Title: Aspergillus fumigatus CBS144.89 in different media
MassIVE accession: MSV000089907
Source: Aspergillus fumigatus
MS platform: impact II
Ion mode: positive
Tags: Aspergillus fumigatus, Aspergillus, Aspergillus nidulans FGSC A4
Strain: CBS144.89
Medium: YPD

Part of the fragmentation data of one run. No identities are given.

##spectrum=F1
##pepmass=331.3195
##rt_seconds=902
154.996 (31)
183.145 (33)
190.868 (40)
231.087 (33)
237.832 (30)
247.798 (39)
249.800 (35)
254.866 (100)
258.861 (28)
270.280 (45)
272.878 (58)
290.856 (29)
293.886 (29)
308.864 (37)

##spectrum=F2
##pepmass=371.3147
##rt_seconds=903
130.959 (72)
141.967 (67)
155.981 (68)
185.888 (78)
210.002 (70)
218.865 (67)
226.041 (71)
235.833 (74)
237.857 (64)
253.840 (67)
253.998 (78)
255.826 (100)
272.795 (67)
298.860 (69)

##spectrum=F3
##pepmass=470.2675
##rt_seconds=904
215.972 (67)
310.156 (50)
338.189 (100)
339.190 (39)
384.196 (23)
402.203 (27)
420.220 (24)
425.220 (78)
426.223 (49)
430.240 (24)
433.203 (39)
443.233 (28)
444.235 (40)
451.214 (38)

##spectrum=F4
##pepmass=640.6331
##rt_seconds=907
311.311 (16)
312.312 (5)
329.323 (14)
330.325 (4)
371.314 (4)
387.310 (4)
468.691 (3)
507.318 (6)
508.317 (5)
509.311 (3)
605.427 (8)
606.430 (8)
607.432 (4)
640.633 (100)

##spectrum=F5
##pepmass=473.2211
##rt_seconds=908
215.976 (35)
260.103 (29)
310.159 (27)
336.174 (29)
338.187 (67)
415.200 (44)
416.224 (34)
430.236 (56)
433.209 (65)
435.202 (50)
448.246 (32)
451.215 (100)
453.212 (69)
459.302 (48)

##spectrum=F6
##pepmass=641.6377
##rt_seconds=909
133.044 (2)
311.310 (7)
312.312 (4)
329.321 (6)
371.313 (3)
387.309 (2)
507.318 (4)
508.321 (3)
509.314 (3)
605.428 (6)
606.429 (3)
607.428 (4)
639.631 (100)
641.635 (18)

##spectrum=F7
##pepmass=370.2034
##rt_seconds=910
129.047 (20)
198.028 (24)
212.045 (30)
215.974 (36)
226.062 (43)
227.123 (100)
240.077 (38)
253.996 (38)
254.093 (42)
268.109 (42)
308.143 (23)
310.159 (33)
312.858 (19)
363.232 (21)

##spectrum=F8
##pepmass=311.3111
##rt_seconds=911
172.856 (26)
185.889 (20)
248.830 (23)
254.866 (21)
255.864 (29)
256.261 (55)
258.863 (28)
265.855 (22)
271.868 (36)
272.877 (41)
277.215 (23)
279.229 (100)
283.869 (27)
292.099 (24)

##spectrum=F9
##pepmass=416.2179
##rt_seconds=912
169.998 (78)
244.944 (47)
254.091 (55)
286.861 (49)
295.198 (61)
296.786 (47)
305.809 (44)
310.154 (100)
323.828 (45)
325.288 (48)
329.170 (54)
336.173 (45)
337.788 (51)
416.218 (59)

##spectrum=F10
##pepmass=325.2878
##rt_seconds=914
159.962 (25)
162.829 (44)
172.857 (95)
177.906 (31)
190.835 (43)
190.867 (51)
190.926 (26)
198.851 (50)
207.825 (28)
215.811 (24)
242.796 (30)
266.842 (33)
279.091 (100)
280.093 (28)

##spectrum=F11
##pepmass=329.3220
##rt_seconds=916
173.980 (26)
174.989 (27)
244.793 (64)
245.803 (26)
246.788 (33)
246.858 (39)
254.865 (83)
262.807 (41)
264.869 (49)
285.276 (100)
286.278 (29)
308.801 (25)
310.124 (36)
326.341 (29)

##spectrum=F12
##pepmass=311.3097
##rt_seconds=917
154.998 (47)
160.106 (45)
164.868 (85)
165.942 (81)
169.862 (75)
171.984 (40)
184.856 (69)
185.889 (79)
200.864 (40)
204.963 (55)
207.829 (49)
208.004 (40)
208.870 (49)
256.261 (100)

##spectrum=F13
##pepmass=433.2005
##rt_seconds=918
240.077 (17)
266.166 (17)
308.163 (13)
310.157 (100)
338.188 (21)
356.164 (15)
356.197 (13)
374.172 (13)
389.157 (14)
392.222 (13)
397.192 (73)
407.171 (12)
415.202 (28)
415.241 (19)

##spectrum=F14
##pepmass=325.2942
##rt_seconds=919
143.921 (37)
162.827 (53)
172.856 (95)
190.834 (73)
190.866 (58)
200.864 (40)
201.043 (46)
207.825 (37)
210.005 (38)
213.069 (39)
214.878 (37)
223.873 (43)
242.794 (53)
279.091 (100)

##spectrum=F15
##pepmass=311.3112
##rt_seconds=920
185.890 (57)
190.868 (31)
203.957 (26)
219.207 (32)
224.827 (38)
232.768 (33)
243.874 (38)
248.828 (27)
254.865 (84)
256.260 (100)
266.862 (40)
270.277 (48)
272.876 (58)
279.233 (44)

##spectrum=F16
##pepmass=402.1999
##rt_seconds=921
125.911 (44)
134.044 (44)
196.011 (68)
202.026 (62)
211.140 (56)
224.002 (47)
230.134 (100)
234.029 (44)
244.793 (46)
249.799 (60)
268.105 (48)
314.815 (45)
323.227 (69)
341.232 (45)

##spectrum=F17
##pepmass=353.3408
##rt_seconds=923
127.088 (7)
171.152 (4)
199.184 (6)
227.215 (5)
241.231 (5)
255.247 (4)
309.295 (10)
311.311 (92)
312.314 (25)
313.313 (4)
329.322 (100)
330.324 (26)
331.324 (6)
353.341 (8)

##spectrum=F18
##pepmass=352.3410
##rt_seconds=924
111.059 (51)
127.089 (72)
129.105 (47)
139.981 (48)
155.949 (56)
157.136 (100)
166.939 (63)
172.856 (75)
208.967 (55)
227.197 (77)
234.885 (76)
278.849 (48)
307.161 (51)
347.185 (54)

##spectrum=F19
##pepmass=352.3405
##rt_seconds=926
113.074 (27)
129.102 (54)
148.928 (25)
181.937 (27)
190.013 (29)
199.127 (26)
206.965 (37)
208.832 (26)
217.954 (30)
225.837 (37)
227.198 (100)
265.089 (27)
280.136 (27)
286.939 (25)

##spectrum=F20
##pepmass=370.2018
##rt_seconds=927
129.048 (41)
165.086 (32)
212.046 (37)
215.973 (70)
226.062 (31)
227.123 (100)
240.078 (40)
254.095 (22)
268.110 (33)
271.126 (39)
272.006 (18)
328.166 (18)
355.070 (22)
368.386 (35)

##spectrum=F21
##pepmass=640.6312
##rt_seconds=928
149.039 (4)
311.311 (13)
312.313 (6)
329.321 (14)
330.328 (5)
371.315 (6)
405.325 (4)
406.323 (3)
507.317 (5)
508.324 (3)
509.317 (4)
605.431 (11)
606.429 (10)
640.633 (100)

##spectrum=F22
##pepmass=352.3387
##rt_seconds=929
127.087 (62)
156.974 (53)
172.858 (100)
173.984 (60)
181.938 (53)
195.145 (51)
199.975 (51)
201.989 (70)
219.971 (60)
227.198 (88)
228.200 (65)
250.852 (64)
252.871 (52)
311.311 (49)

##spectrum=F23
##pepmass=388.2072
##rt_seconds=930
129.050 (13)
147.060 (13)
149.018 (100)
150.021 (13)
167.029 (38)
241.176 (28)
259.189 (27)
275.888 (12)
279.156 (16)
351.199 (14)
355.064 (11)
355.183 (12)
385.352 (11)
386.247 (12)

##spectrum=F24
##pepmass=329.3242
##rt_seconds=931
183.146 (27)
244.793 (39)
245.800 (31)
246.859 (27)
247.801 (34)
247.882 (33)
250.875 (27)
254.863 (26)
265.814 (42)
272.877 (28)
282.279 (32)
285.276 (100)
292.114 (26)
326.297 (42)

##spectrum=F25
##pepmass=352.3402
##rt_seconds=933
127.089 (48)
137.126 (38)
155.118 (37)
157.137 (46)
183.004 (50)
184.014 (36)
223.824 (39)
227.197 (100)
228.199 (41)
241.834 (49)
256.259 (46)
294.768 (44)
300.242 (38)
336.193 (43)

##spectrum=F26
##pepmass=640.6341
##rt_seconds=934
149.039 (3)
239.233 (2)
311.310 (22)
312.313 (3)
329.322 (18)
330.323 (5)
371.315 (11)
387.311 (3)
405.320 (4)
507.317 (7)
508.321 (4)
605.428 (9)
606.422 (3)
640.633 (100)

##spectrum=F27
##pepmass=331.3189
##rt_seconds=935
136.925 (44)
172.858 (100)
172.999 (48)
189.860 (52)
217.857 (81)
226.079 (46)
227.197 (51)
227.880 (78)
230.995 (43)
232.827 (44)
234.827 (44)
240.895 (49)
246.792 (56)
255.229 (48)

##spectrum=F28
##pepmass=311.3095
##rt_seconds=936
249.180 (34)
255.865 (30)
256.260 (61)
265.857 (43)
272.031 (42)
272.878 (50)
277.212 (26)
278.218 (32)
279.228 (84)
283.867 (34)
289.954 (30)
292.099 (100)
295.225 (25)
297.238 (36)

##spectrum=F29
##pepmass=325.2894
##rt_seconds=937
160.068 (31)
162.828 (44)
172.857 (51)
173.124 (33)
175.982 (32)
184.859 (38)
188.877 (31)
189.871 (35)
190.868 (38)
201.042 (91)
220.838 (34)
237.990 (33)
269.785 (36)
279.091 (100)

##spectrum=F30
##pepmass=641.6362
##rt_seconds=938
311.311 (8)
312.312 (3)
329.323 (9)
371.315 (4)
387.308 (3)
507.318 (3)
605.433 (2)
606.433 (3)
607.432 (3)
639.631 (100)
641.633 (15)
